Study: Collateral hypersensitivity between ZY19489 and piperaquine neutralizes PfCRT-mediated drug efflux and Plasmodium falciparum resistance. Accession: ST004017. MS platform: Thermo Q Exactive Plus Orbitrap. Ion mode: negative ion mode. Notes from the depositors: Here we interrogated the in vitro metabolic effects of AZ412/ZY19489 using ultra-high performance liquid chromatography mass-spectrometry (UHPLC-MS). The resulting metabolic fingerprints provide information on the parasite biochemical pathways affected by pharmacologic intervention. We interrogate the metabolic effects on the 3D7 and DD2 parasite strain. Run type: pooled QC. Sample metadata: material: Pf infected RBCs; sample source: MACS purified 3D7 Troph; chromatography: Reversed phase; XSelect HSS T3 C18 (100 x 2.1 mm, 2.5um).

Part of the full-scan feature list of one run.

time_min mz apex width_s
15.53 457.246 1.8e5 8
15.53 495.082 1.5e5 9
15.53 627.124 7.0e4 7
15.53 793.224 5.6e4 6
15.54 481.086 3.2e5 8
15.54 603.263 2.5e5 6
15.54 595.278 1.3e5 6
15.54 543.967 1.1e5 5
15.54 305.161 1.0e5 8
15.54 480.089 8.4e4 7
15.54 602.267 7.0e4 5
15.55 697.950 7.5e4 7
15.56 506.974 8.8e4 6
15.56 411.146 8.3e4 11
15.59 504.945 1.8e5 7
15.59 388.946 9.9e4 6
15.60 658.927 2.1e5 7
15.60 638.033 6.2e4 7
15.61 300.219 8.2e4 8
15.62 402.996 7.2e4 7
15.62 387.167 6.5e4 7
15.63 748.923 3.0e5 5
15.63 362.921 8.9e4 7
15.63 448.903 6.3e4 7
15.64 552.895 2.0e5 5
15.64 462.900 1.5e5 7
15.64 706.878 7.4e4 5
15.64 290.949 6.2e4 7
15.65 286.167 1.5e5 15
15.65 279.149 5.3e4 8
15.66 303.193 2.6e5 11
15.69 771.950 4.4e5 6
15.69 400.946 2.0e5 6
15.69 306.193 8.3e4 13
15.71 350.181 7.5e4 6
15.72 784.152 5.2e4 7
15.73 282.149 2.9e5 11
15.74 603.958 2.7e5 6
15.74 524.963 1.2e5 5
15.75 734.866 2.4e5 8
15.75 703.937 1.5e5 8
15.75 620.428 9.5e4 6
15.76 292.178 5.3e4 17
15.77 366.929 1.2e5 7
15.79 489.996 3.4e5 7
15.79 357.277 9.4e4 11
15.82 313.130 2.3e5 8
15.83 373.152 2.6e5 7
15.84 300.255 1.8e5 10
15.84 264.138 1.2e5 15
15.88 411.397 8.3e4 9
15.93 391.269 8.8e4 8
15.94 392.265 1.9e5 7
15.97 275.070 9.2e4 6
16.04 256.229 2.4e5 9
16.04 415.356 1.8e5 17
16.05 401.340 7.4e4 22
16.09 652.213 9.2e4 7
16.10 333.112 3.1e5 6
16.10 411.146 1.4e5 7
16.10 410.150 1.1e5 7
16.10 323.132 1.1e5 7
16.10 481.086 8.0e4 7
16.10 495.082 7.3e4 7
16.12 301.251 1.6e5 10
16.12 361.272 8.8e4 10
16.14 371.061 1.7e5 6
16.14 272.115 8.3e4 6
16.23 348.150 9.1e4 12
16.24 262.039 3.7e5 31
16.27 260.188 1.0e5 21
16.28 270.208 1.0e5 12
16.28 356.209 1.0e5 10
16.28 375.280 6.1e4 9
16.31 399.324 1.7e5 16
16.31 475.356 8.7e4 6
16.31 268.229 7.4e4 10
16.31 382.225 7.4e4 6
16.31 332.992 5.9e4 7
16.33 293.081 2.0e5 5
16.33 364.214 1.5e5 6
16.33 254.213 8.7e4 9
16.33 350.199 8.6e4 5
16.33 293.035 5.1e4 7
16.34 263.035 3.1e5 150
16.34 594.007 7.5e4 7
16.34 260.151 6.4e4 20
16.34 275.170 5.8e4 22
16.35 385.309 8.7e4 13
16.36 262.039 4.5e5 25
16.36 261.043 2.8e5 150
16.36 292.139 7.7e4 7
16.37 298.240 8.6e4 9
16.39 535.086 8.0e4 7
16.40 284.224 9.1e4 9
16.41 263.112 5.3e4 7
16.42 299.235 8.5e4 8
16.46 415.319 8.2e4 16
16.50 515.408 6.3e4 8
16.52 273.114 3.9e5 9
16.52 264.132 2.8e5 11
16.52 327.200 2.1e5 6
16.52 388.272 1.6e5 11
16.52 357.050 1.2e5 8
16.52 317.121 1.2e5 9
16.52 316.125 1.1e5 9
16.52 341.196 9.9e4 6
16.52 432.262 8.2e4 7
16.52 271.121 7.5e4 9
16.52 287.130 5.9e4 10
16.52 499.413 5.4e4 11
16.53 272.118 2.8e5 9
16.55 397.309 1.4e5 10
16.57 517.424 1.5e5 7
16.57 339.146 6.6e4 7
16.57 446.350 5.9e4 7
16.58 256.156 1.0e5 14
16.59 261.135 9.2e4 7
16.59 250.182 8.4e4 9
16.59 456.298 7.2e4 8
16.62 392.265 1.3e5 11
16.63 355.141 7.7e4 13
16.63 391.269 5.7e4 10
16.64 300.219 1.0e5 10
16.64 335.218 7.5e4 21
16.64 290.198 5.5e4 33
16.66 296.188 2.7e5 9
16.67 406.282 4.7e5 9
16.67 359.186 1.2e5 9
16.67 306.193 5.8e4 13
16.69 360.183 1.6e5 9
16.69 292.178 8.0e4 10
16.70 282.149 3.1e5 9
16.71 359.126 1.2e5 7
16.72 395.293 6.7e4 12
16.72 272.168 6.5e4 12
16.75 268.229 1.8e5 9
16.77 287.199 3.6e5 12
16.77 263.154 8.6e4 10
16.77 401.340 7.9e4 12
16.77 273.183 7.3e4 12
16.81 264.245 6.2e4 12
16.82 357.314 4.6e5 25
16.82 259.167 2.5e5 12
16.82 258.172 8.9e4 18
16.82 393.291 8.7e4 22
16.83 279.107 8.3e4 7
16.86 339.146 5.7e4 7
16.87 634.323 3.7e5 9
16.89 459.309 7.8e4 7
16.89 306.155 6.3e4 8
16.90 317.158 4.2e5 8
16.90 294.133 1.4e5 9
16.90 425.267 6.2e4 6
16.90 316.162 5.1e4 8
16.97 262.039 4.6e5 23
16.98 326.198 1.6e5 11
17.02 302.198 1.4e5 20
17.06 254.141 1.7e5 8
17.06 305.050 1.1e5 75
17.08 268.120 7.9e4 9
17.09 258.136 8.6e4 10
17.09 294.113 5.2e4 8
17.10 306.046 1.4e5 75
17.11 345.277 1.1e5 15
17.11 355.141 9.8e4 9
17.11 285.256 8.2e4 14
17.12 262.039 4.3e5 51
17.12 413.340 8.2e4 14
17.12 401.340 8.0e4 18
17.17 392.265 1.8e5 8
17.17 391.269 8.7e4 8
17.21 355.262 2.4e5 10
17.21 404.288 8.5e4 8
17.22 382.259 6.9e4 8
17.22 314.271 5.2e4 8
17.23 459.382 6.4e4 6
17.23 300.247 5.1e4 8
17.26 303.193 9.8e4 13
17.26 334.148 8.8e4 10
17.26 529.424 8.8e4 7
17.26 333.151 8.5e4 12
17.27 317.245 3.2e5 7
17.30 660.247 8.7e4 8
17.30 250.182 6.4e4 10
17.30 290.140 6.1e4 14
17.30 252.198 5.8e4 9
17.31 264.138 2.9e5 8
17.31 342.230 1.6e5 10
17.31 426.108 5.4e4 8
17.32 388.272 6.0e4 10
17.33 310.240 2.0e5 8
17.33 892.409 1.2e5 7
17.33 445.701 8.7e4 7
17.34 429.371 1.2e5 14
17.34 499.413 9.1e4 9
17.36 324.256 9.1e4 9
17.36 352.248 6.2e4 14
17.37 332.263 2.9e5 15
17.37 376.270 1.9e5 13
17.37 261.135 1.0e5 8
17.37 375.273 9.3e4 13
17.38 331.266 6.8e4 14
17.38 366.233 6.4e4 14
17.40 284.224 4.7e5 9
17.40 256.120 6.8e4 8
17.42 390.213 5.1e4 7
17.43 307.042 8.0e4 75
17.44 351.267 1.0e5 10
17.46 483.418 6.7e4 7
17.47 258.172 1.8e5 12
17.50 333.190 6.5e4 7
17.51 397.309 2.0e5 12
17.51 334.186 1.3e5 7
17.51 271.240 1.1e5 9
17.51 331.262 9.2e4 10
17.54 258.136 2.9e5 8
17.55 364.161 6.2e4 7
17.57 385.309 2.2e5 9
17.57 375.280 2.0e5 9
17.57 339.303 1.4e5 10
17.60 359.256 2.5e5 16
17.60 529.015 1.3e5 6
17.60 379.298 9.4e4 7
17.60 332.209 8.5e4 8
17.60 288.146 6.7e4 7
17.60 255.172 6.2e4 18
17.62 278.177 4.3e5 9
17.62 289.128 1.1e5 5
17.62 288.132 5.3e4 7
17.63 338.199 1.8e5 7
17.63 293.140 1.2e5 7
17.63 270.136 1.0e5 16
17.63 301.214 9.6e4 12
17.64 286.203 5.1e4 12
17.66 552.440 6.9e4 7
17.66 425.304 6.6e4 7
17.67 250.182 3.0e5 8
17.67 294.133 2.1e5 7
17.67 441.299 1.3e5 7
17.67 410.077 1.2e5 7
17.67 316.162 8.9e4 7
17.67 346.147 8.3e4 6
17.67 459.308 8.1e4 7
17.67 334.150 7.8e4 7
17.67 345.151 6.1e4 6
17.67 447.249 5.5e4 5
17.67 390.154 5.4e4 7
17.67 389.158 5.2e4 7
17.68 425.267 2.7e5 5
17.69 439.283 1.8e5 6
17.70 422.304 1.4e5 5
17.71 457.403 6.6e4 9
17.71 454.356 5.2e4 9
17.72 427.319 6.5e4 6
17.74 296.188 5.4e5 6
17.74 356.209 2.3e5 7
17.74 266.214 1.0e5 7
17.74 428.315 8.9e4 8
17.74 260.188 8.2e4 16
17.74 366.233 6.7e4 6
17.75 700.315 3.7e5 6
17.75 332.263 3.6e5 6
17.75 328.251 1.6e5 6
17.75 376.270 1.1e5 6
17.75 331.266 8.2e4 6
17.75 352.248 6.3e4 6
17.75 375.273 5.3e4 6
17.77 260.151 2.6e5 6
17.79 279.020 6.1e4 5
17.80 261.135 3.2e5 6
17.80 551.062 5.3e4 4
17.81 282.245 2.0e5 6
17.81 530.175 1.8e5 4
17.81 282.135 1.0e5 7
17.81 358.908 7.8e4 54
17.81 367.155 5.6e4 7
17.82 368.151 8.7e4 5
17.82 302.162 6.2e4 19
17.82 509.288 5.9e4 4
17.83 502.180 8.4e4 4
17.83 453.279 5.3e4 5
17.83 338.271 1.6e5 6
17.83 481.293 5.4e4 7
17.83 275.021 5.4e4 4
17.84 288.163 4.7e5 6
17.84 441.335 4.0e5 6
17.84 439.283 3.4e5 6
17.84 385.272 2.6e5 7
17.84 278.117 2.2e5 6
17.84 262.122 1.6e5 6
17.84 270.136 1.2e5 8
17.84 523.340 1.1e5 7
17.84 332.163 9.0e4 4
17.84 456.345 8.0e4 6
17.84 399.251 7.2e4 8
17.84 332.160 6.5e4 7
17.84 462.298 5.7e4 5
17.85 322.134 5.4e5 8
17.85 360.163 5.4e5 7
17.85 330.178 4.4e5 10
17.85 424.092 4.3e5 8
17.85 359.166 3.8e5 7
17.85 610.320 2.7e5 5
17.85 346.186 2.4e5 9
17.85 439.320 1.9e5 10
17.85 473.325 1.9e5 8
17.85 386.256 1.8e5 7
17.85 459.309 1.4e5 6
17.85 366.141 1.3e5 8
17.85 400.235 1.2e5 8
17.85 609.324 1.2e5 5
17.85 567.308 1.1e5 5
17.85 290.159 1.0e5 7
17.85 358.170 9.2e4 7
17.85 566.313 8.8e4 5
17.85 287.167 8.7e4 6
17.85 466.330 8.3e4 5
17.85 402.175 8.1e4 10
17.85 454.329 7.8e4 6
17.85 452.315 7.6e4 5
17.85 415.193 7.3e4 8
17.85 511.340 7.2e4 6
17.85 289.214 6.7e4 10
17.85 373.182 5.5e4 6
17.85 467.278 5.4e4 6
17.86 611.315 2.6e5 6
17.86 404.170 2.5e5 8
17.86 413.304 1.7e5 6
17.86 527.408 1.5e5 5
17.86 345.190 1.2e5 8
17.86 467.314 8.6e4 7
17.86 374.178 7.5e4 6
17.86 509.325 7.4e4 7
17.86 483.309 7.4e4 7
17.86 540.367 5.7e4 7
17.86 510.392 5.7e4 5
17.86 494.325 5.2e4 5
17.87 403.173 2.4e5 8
17.87 525.356 2.0e5 7
17.87 522.356 9.6e4 6
17.87 256.120 8.2e4 7
17.87 413.312 6.3e4 7
17.87 324.123 5.7e4 8
17.87 300.249 5.2e4 5
17.88 471.345 1.1e5 7
17.88 416.190 7.2e4 10
17.88 257.151 5.6e4 8
17.88 495.309 5.4e4 7
17.89 471.309 2.4e5 7
17.89 566.456 1.5e5 7
17.89 401.178 7.7e4 10
17.90 457.330 1.4e5 8
17.91 310.240 5.2e4 8
17.92 406.280 3.5e5 7
17.92 437.304 9.6e4 6
17.92 372.904 9.0e4 62
17.92 339.303 6.1e4 17
17.93 405.284 1.7e5 7
17.93 294.245 5.1e4 6
17.94 296.261 1.3e5 6
17.94 275.075 8.0e4 5
17.96 253.157 5.0e5 13
17.96 306.193 1.5e5 20
17.97 507.346 2.2e5 8
17.97 423.288 1.2e5 9
17.98 398.033 9.7e4 6
17.98 284.151 8.6e4 20
17.99 316.170 1.1e5 8
18.00 321.155 1.7e5 6
18.00 298.167 1.5e5 23
18.00 369.226 9.1e4 8
18.00 335.218 7.8e4 7
18.00 335.147 7.6e4 6
18.00 488.289 7.6e4 5
18.01 264.162 2.5e5 6
18.01 370.223 2.0e5 8
18.01 324.183 1.9e5 7
18.01 326.216 1.1e5 8
18.01 318.156 1.0e5 13
18.01 356.282 5.7e4 9
18.03 252.089 5.4e4 5
18.04 301.214 2.3e5 17
18.04 307.042 8.4e4 26
18.04 361.264 5.9e4 10
18.05 385.309 4.9e5 10
18.05 282.172 3.9e5 20
18.06 509.361 6.9e4 7
18.07 342.230 4.4e5 9
18.07 293.141 1.2e5 6
18.07 318.185 1.1e5 7
18.08 262.039 4.3e5 24
18.09 260.046 9.3e4 151
18.09 264.035 5.1e4 26
18.11 278.162 6.5e4 8
18.12 282.245 1.2e5 7
18.13 329.246 1.3e5 11
18.13 319.217 8.6e4 10
18.13 310.240 8.3e4 6
18.13 279.209 6.2e4 14
